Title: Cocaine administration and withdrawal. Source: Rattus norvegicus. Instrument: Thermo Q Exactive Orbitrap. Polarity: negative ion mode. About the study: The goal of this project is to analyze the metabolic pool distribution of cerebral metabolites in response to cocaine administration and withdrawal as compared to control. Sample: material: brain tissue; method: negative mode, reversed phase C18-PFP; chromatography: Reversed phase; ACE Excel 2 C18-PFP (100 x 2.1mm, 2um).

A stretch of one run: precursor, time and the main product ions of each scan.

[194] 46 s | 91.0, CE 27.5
mass/charge|intensity
58.9|27
71.0|38
89.0|17
91.0|999

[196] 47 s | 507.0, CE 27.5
mass/charge|intensity
253.1|999

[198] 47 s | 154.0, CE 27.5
mass/charge|intensity
72.0|8
93.0|20
108.1|8
109.0|37
109.9|22
118.1|16
135.9|340
136.9|375
154.0|999

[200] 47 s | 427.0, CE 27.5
mass/charge|intensity
131.0|62
173.0|999

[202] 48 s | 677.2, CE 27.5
mass/charge|intensity
221.1|50
250.5|11
262.8|16
280.9|45
323.2|47
341.0|466
383.2|39
424.5|76
425.2|170
443.0|28
485.1|58
503.1|999

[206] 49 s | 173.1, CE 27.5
mass/charge|intensity
113.0|23
129.1|25
131.0|999
155.0|62
156.0|31
173.0|166

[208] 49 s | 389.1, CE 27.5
mass/charge|intensity
122.0|20
164.9|523
166.1|11
285.1|413
328.1|165
329.0|22
345.2|14
372.0|999

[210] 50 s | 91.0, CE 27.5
mass/charge|intensity
58.9|68
71.0|78
89.0|37
90.9|999

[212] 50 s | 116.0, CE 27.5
mass/charge|intensity
116.1|999

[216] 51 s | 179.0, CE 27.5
mass/charge|intensity
134.9|25
136.0|441
137.0|23
143.0|6
151.1|12
161.1|29
178.9|999

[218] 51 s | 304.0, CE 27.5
mass/charge|intensity
110.1|23
149.0|42
151.0|17
178.2|24
180.1|28
222.0|55
224.0|999
225.1|86
260.1|35
286.1|11

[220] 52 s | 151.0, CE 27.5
mass/charge|intensity
74.1|7
108.0|71
151.0|999
